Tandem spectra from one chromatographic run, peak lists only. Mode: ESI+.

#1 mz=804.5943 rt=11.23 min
804.5981 (100), 801.5847 (7), 802.5712 (7), 205.1909 (6), 692.4709 (6), 693.4883 (6), 339.1909 (6), 340.2132 (5), 493.3130 (5), 571.4023 (5)

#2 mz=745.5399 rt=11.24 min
433.3082 (100), 657.4518 (69), 745.5455 (68), 742.5106 (33), 743.4980 (30), 658.4545 (24), 727.5373 (21), 629.4344 (19), 490.2619 (17), 572.3945 (16)

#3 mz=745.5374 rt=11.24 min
433.3062 (100), 658.4476 (39), 745.5446 (34), 742.5204 (32), 657.4490 (27), 434.3105 (27), 743.5035 (19), 743.5479 (18), 741.5374 (13), 493.3224 (11)

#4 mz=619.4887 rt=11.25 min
619.4959 (100), 617.4745 (54), 505.3406 (12), 211.0948 (10), 506.3506 (8), 488.3372 (7), 617.3964 (7), 491.4210 (7), 544.2112 (7), 281.1722 (6)

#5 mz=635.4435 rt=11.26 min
635.4401 (100), 430.2904 (25), 580.3903 (25), 633.4941 (16), 285.2510 (14), 323.1457 (13), 364.1318 (13), 202.9702 (13), 631.4999 (12), 227.1365 (12)

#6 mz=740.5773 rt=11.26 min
377.3223 (100), 211.1473 (36), 393.3206 (35), 737.5325 (31), 271.1517 (29), 378.3200 (28), 213.0849 (27), 307.1982 (27), 622.5455 (26), 660.5167 (26)

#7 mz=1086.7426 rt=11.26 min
1086.7344 (100), 1084.7166 (25), 591.3329 (19), 237.0795 (18), 534.2947 (18), 429.0903 (17), 367.1251 (16), 930.4124 (15), 550.2441 (15), 1084.7812 (14)

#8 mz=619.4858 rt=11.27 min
619.4872 (100), 505.3498 (20), 617.4884 (18), 507.3652 (10), 559.5419 (10), 211.0946 (7), 175.1541 (7), 616.4968 (6), 462.1295 (6), 540.0265 (6)

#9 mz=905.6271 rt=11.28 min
905.6368 (100), 903.6122 (73), 355.0761 (32), 589.2438 (25), 221.0786 (23), 429.0842 (22), 430.0930 (22), 628.2404 (19), 590.2421 (19), 627.2448 (19)

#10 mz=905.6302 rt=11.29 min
905.6345 (100), 903.6165 (59), 355.0695 (40), 299.0611 (34), 282.0428 (14), 902.6227 (13), 787.6227 (13), 429.0937 (12), 477.2359 (11), 341.1206 (11)

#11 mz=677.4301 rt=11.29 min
551.3266 (100), 495.2642 (84), 607.3927 (67), 552.3335 (47), 641.4490 (36), 642.4542 (27), 608.4000 (17), 675.5726 (15), 496.2680 (14), 675.4485 (12)

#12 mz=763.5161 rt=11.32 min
664.3159 (100), 495.2694 (35), 761.6380 (22), 761.5738 (17), 703.3349 (14), 417.0467 (13), 696.2977 (12), 299.0662 (12), 666.3245 (11), 607.2417 (11)

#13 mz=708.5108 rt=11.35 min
607.3907 (100), 551.3259 (83), 495.2657 (45), 552.3342 (41), 608.3973 (35), 663.4551 (29), 496.2657 (28), 664.4510 (19), 647.4118 (19), 553.3293 (9)

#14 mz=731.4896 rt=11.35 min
686.4379 (100), 687.4432 (65), 647.4295 (25), 720.3843 (21), 688.4420 (18), 648.4235 (17), 721.3817 (15), 607.3948 (12), 495.2669 (11), 663.4469 (11)

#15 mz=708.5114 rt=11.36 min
551.3270 (100), 607.3893 (85), 495.2650 (41), 552.3329 (39), 608.3930 (33), 663.4533 (20), 496.2664 (12), 609.3940 (11), 553.3290 (7), 664.4712 (7)

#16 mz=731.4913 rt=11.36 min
687.4438 (100), 686.4387 (84), 688.4525 (26), 647.4230 (22), 607.3979 (17), 720.3871 (16), 663.4517 (12), 551.3232 (12), 685.4312 (12), 722.3745 (11)

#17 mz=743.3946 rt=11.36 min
685.4337 (100), 686.4393 (46), 551.3261 (18), 607.3929 (9), 495.2645 (7), 741.5034 (7), 687.4327 (6), 688.4569 (4)

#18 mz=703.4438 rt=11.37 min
685.4348 (100), 686.4382 (71), 322.1732 (11), 701.4161 (11), 687.4400 (10), 495.2783 (10), 551.3286 (10), 607.3915 (9), 351.2127 (6), 355.0636 (5)

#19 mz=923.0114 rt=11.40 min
923.0090 (100), 919.5803 (13), 685.4397 (11), 261.1288 (11), 790.0090 (9), 299.0710 (9), 259.1165 (8), 583.2779 (7), 257.1377 (7), 920.6648 (7)

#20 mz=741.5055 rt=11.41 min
741.5054 (100), 685.4380 (33), 686.4313 (11), 739.7474 (6), 205.1912 (5), 231.1978 (4), 522.3004 (4), 317.2068 (4), 199.0208 (4), 299.0600 (4)

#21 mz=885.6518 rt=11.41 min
885.6485 (100), 593.2731 (8), 577.4105 (5), 550.2465 (5), 609.2536 (5), 237.0778 (5), 608.2599 (4), 520.3475 (4), 175.1958 (4), 549.2423 (4)

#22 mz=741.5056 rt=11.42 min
741.5078 (100), 685.4339 (13), 686.4346 (4), 738.5407 (3), 503.0041 (2), 505.3152 (2), 433.2971 (2), 377.3139 (2), 573.5607 (2), 615.3833 (2)

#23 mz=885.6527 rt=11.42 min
885.6545 (100), 239.0745 (10), 549.2602 (8), 609.2655 (7), 240.0754 (7), 593.2723 (6), 445.2735 (6), 608.2610 (6), 322.0980 (5), 275.1602 (5)

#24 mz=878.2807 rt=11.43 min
237.0787 (100), 238.0804 (17), 217.1033 (17), 239.0785 (6), 519.3405 (6), 223.0654 (6), 311.0993 (4)

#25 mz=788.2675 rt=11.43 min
237.0793 (100), 238.0783 (25), 311.1014 (13), 355.0671 (8), 312.0982 (7), 551.3241 (6), 203.1769 (5), 733.5584 (5), 786.7119 (4), 247.1741 (4)

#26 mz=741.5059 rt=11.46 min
741.5042 (100), 739.5496 (2), 615.3834 (2), 685.4345 (1), 739.6496 (1), 632.4423 (1), 377.2701 (1), 267.0843 (1), 665.9062 (1), 704.5980 (1)

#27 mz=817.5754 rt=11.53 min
817.5790 (100), 705.4641 (11), 251.0919 (11), 263.2379 (10), 815.0579 (10), 606.4018 (10), 400.9815 (9), 629.5428 (9), 389.2586 (8), 759.5944 (8)

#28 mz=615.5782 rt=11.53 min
615.5756 (100), 236.1698 (12), 436.2530 (9), 301.0578 (8), 227.0363 (7), 613.5043 (7), 300.0645 (6), 298.1438 (6), 287.2096 (6), 333.2622 (6)

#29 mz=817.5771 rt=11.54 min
817.5801 (100), 759.5904 (13), 815.6125 (11), 706.4580 (10), 327.1371 (10), 299.0590 (10), 683.5504 (9), 593.3458 (9), 518.3889 (9), 313.1034 (9)

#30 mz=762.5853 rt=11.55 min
762.5881 (100), 694.5969 (33), 606.4737 (28), 650.4590 (18), 759.5798 (15), 695.6017 (13), 760.5721 (11), 494.3460 (10), 448.3397 (9), 602.4038 (6)

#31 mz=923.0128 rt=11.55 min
919.6457 (100), 920.6450 (78), 923.0133 (70), 578.2829 (25), 866.6662 (24), 902.5458 (21), 919.5626 (19), 920.5636 (19), 569.2070 (16), 373.0903 (16)

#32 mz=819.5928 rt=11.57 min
819.5959 (100), 817.5812 (40), 694.6033 (8), 315.1057 (5), 706.4701 (4), 641.5305 (4), 277.0743 (4), 759.5845 (3), 705.4481 (3), 292.0372 (3)

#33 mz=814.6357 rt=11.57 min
311.0743 (100), 295.0842 (98), 695.5950 (85), 323.1493 (68), 223.0944 (64), 293.0664 (59), 221.0835 (57), 313.0915 (54), 694.6031 (49), 249.0718 (49)

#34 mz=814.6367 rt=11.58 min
369.1501 (100), 313.0900 (81), 295.0826 (66), 249.0767 (64), 267.0885 (43), 695.5939 (35), 757.5753 (33), 277.0679 (30), 379.1983 (27), 221.0884 (26)

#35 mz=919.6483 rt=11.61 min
355.0691 (100), 919.6492 (53), 359.0291 (39), 429.0853 (36), 299.0622 (26), 371.0997 (19), 356.0702 (16), 341.0179 (14), 917.6248 (10), 357.0699 (9)

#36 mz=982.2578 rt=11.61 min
355.0696 (100), 371.1017 (60), 356.0676 (54), 299.0620 (46), 359.0308 (42), 429.0902 (39), 927.2428 (24), 431.0822 (19), 281.0528 (18), 357.0718 (18)

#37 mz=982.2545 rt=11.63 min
355.0693 (100), 371.0991 (57), 356.0722 (47), 429.0865 (43), 299.0644 (36), 430.0917 (25), 359.0300 (24), 223.0656 (22), 927.2399 (21), 357.0712 (20)

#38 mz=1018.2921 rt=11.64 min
355.0700 (100), 357.0681 (83), 356.0691 (72), 237.0785 (64), 299.0607 (49), 431.0839 (41), 371.1005 (40), 238.0813 (37), 359.0305 (37), 429.0902 (36)

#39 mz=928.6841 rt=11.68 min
928.6816 (100), 357.0697 (21), 355.0670 (21), 926.6597 (21), 356.0691 (19), 299.0620 (15), 371.1008 (10), 301.0524 (9), 373.0996 (9), 227.0365 (8)

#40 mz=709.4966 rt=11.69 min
641.5143 (100), 642.5186 (32), 705.5322 (16), 290.1792 (15), 643.5203 (15), 409.2210 (14), 706.4741 (13), 300.2942 (12), 393.2584 (12), 513.4326 (10)

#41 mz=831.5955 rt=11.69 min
831.5915 (100), 355.0719 (22), 828.5894 (19), 299.0582 (17), 661.4599 (16), 356.0781 (15), 321.2531 (14), 333.2225 (14), 662.5174 (13), 490.3348 (12)

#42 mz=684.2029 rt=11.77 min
359.0298 (100), 355.0701 (67), 341.0173 (43), 360.0292 (42), 429.0898 (33), 239.0949 (30), 225.0423 (28), 299.0606 (24), 285.0099 (22), 356.0701 (19)

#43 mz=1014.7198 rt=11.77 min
1014.7242 (100), 355.0733 (30), 1012.7338 (26), 299.0608 (21), 1010.7479 (15), 430.0949 (15), 1011.7443 (12), 359.0284 (12), 237.0782 (11), 406.1877 (11)

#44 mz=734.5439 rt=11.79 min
676.5830 (100), 677.5836 (51), 731.5590 (17), 559.1212 (15), 586.4706 (14), 359.2606 (13), 732.5691 (13), 731.5903 (13), 472.9745 (12), 717.6214 (12)

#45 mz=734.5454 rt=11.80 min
676.5938 (100), 677.5837 (64), 673.0222 (30), 227.1258 (22), 245.2213 (20), 700.6033 (19), 236.1541 (18), 716.4249 (17), 714.4564 (16), 237.0825 (15)

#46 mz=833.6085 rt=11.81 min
833.6092 (100), 831.5863 (18), 285.0963 (15), 267.0840 (11), 773.6053 (9), 661.4738 (5), 321.2455 (3), 240.0958 (3), 286.1387 (3), 355.0622 (2)

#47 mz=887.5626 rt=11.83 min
887.5581 (100), 885.5629 (81), 593.2733 (41), 833.5976 (20), 592.2617 (16), 869.5402 (16), 533.2518 (13), 885.6492 (13), 594.2667 (12), 429.0908 (12)

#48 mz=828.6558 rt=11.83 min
267.0834 (100), 285.0972 (59), 268.0885 (40), 265.0694 (37), 221.0776 (30), 770.6021 (28), 286.0999 (28), 773.6005 (26), 769.6005 (24), 697.9573 (23)

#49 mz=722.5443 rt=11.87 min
664.5822 (100), 665.5895 (29), 419.4195 (15), 698.4774 (12), 603.5367 (11), 253.1899 (11), 485.3752 (11), 404.0392 (11), 665.4943 (11), 542.3857 (10)

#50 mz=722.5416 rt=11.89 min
664.5811 (100), 665.5834 (23), 551.3433 (13), 666.5933 (13), 219.1766 (11), 474.3731 (9), 604.5006 (9), 252.2374 (8), 359.1989 (8), 495.2712 (7)

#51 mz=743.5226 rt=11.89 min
743.5176 (100), 440.3067 (18), 180.0308 (15), 649.5228 (15), 629.5073 (14), 686.8054 (13), 325.2006 (12), 722.5992 (12), 599.4593 (11), 711.5808 (11)

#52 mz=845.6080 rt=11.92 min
845.6157 (100), 225.1089 (32), 234.0958 (19), 843.6115 (18), 182.1945 (18), 350.1945 (17), 193.1180 (17), 233.1723 (15), 833.3878 (14), 331.1977 (14)

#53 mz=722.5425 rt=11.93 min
664.5823 (100), 719.5743 (23), 604.4774 (21), 263.1993 (18), 219.2076 (17), 665.5865 (16), 199.0047 (15), 720.6212 (13), 603.4909 (13), 555.0160 (12)

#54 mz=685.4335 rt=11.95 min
685.4353 (100), 429.0833 (33), 359.0258 (33), 221.0819 (29), 225.0434 (20), 285.0092 (18), 249.1490 (15), 592.9736 (15), 355.0630 (15), 239.0872 (14)

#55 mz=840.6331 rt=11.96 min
840.6283 (100), 247.1548 (24), 369.2225 (20), 720.6168 (19), 501.3948 (18), 837.6223 (18), 225.1146 (16), 664.6064 (15), 370.2285 (14), 191.0993 (14)

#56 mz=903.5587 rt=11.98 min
901.5452 (100), 591.2582 (72), 903.5518 (51), 883.5338 (46), 884.5334 (45), 592.2607 (29), 661.3063 (23), 575.2661 (18), 885.5496 (15), 823.5229 (14)

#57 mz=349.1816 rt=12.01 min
349.1813 (100), 347.1788 (14), 280.0832 (10), 347.1450 (8), 281.1380 (6), 239.1445 (5)

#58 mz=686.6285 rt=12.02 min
668.6140 (100), 268.2638 (95), 651.5983 (60), 650.5997 (58), 238.2544 (46), 250.2534 (31), 221.2297 (26), 252.2665 (25), 438.2846 (25), 669.6206 (24)

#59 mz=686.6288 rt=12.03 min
268.2670 (100), 250.2486 (99), 286.2711 (93), 668.6234 (57), 669.6213 (45), 650.6031 (30), 632.5927 (28), 326.2661 (24), 287.2858 (20), 351.3327 (20)

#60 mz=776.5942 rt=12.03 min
708.6102 (100), 709.6149 (34), 406.2496 (12), 774.6165 (6), 355.0678 (6), 775.0623 (5), 356.0796 (5), 707.3858 (5), 507.3370 (4)

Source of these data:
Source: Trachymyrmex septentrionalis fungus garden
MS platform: maXis
Material: fungus garden
Method: C18 reversed phase, ESI, maXis Q-TOF
Extract: dichloromethane/methanol
Title: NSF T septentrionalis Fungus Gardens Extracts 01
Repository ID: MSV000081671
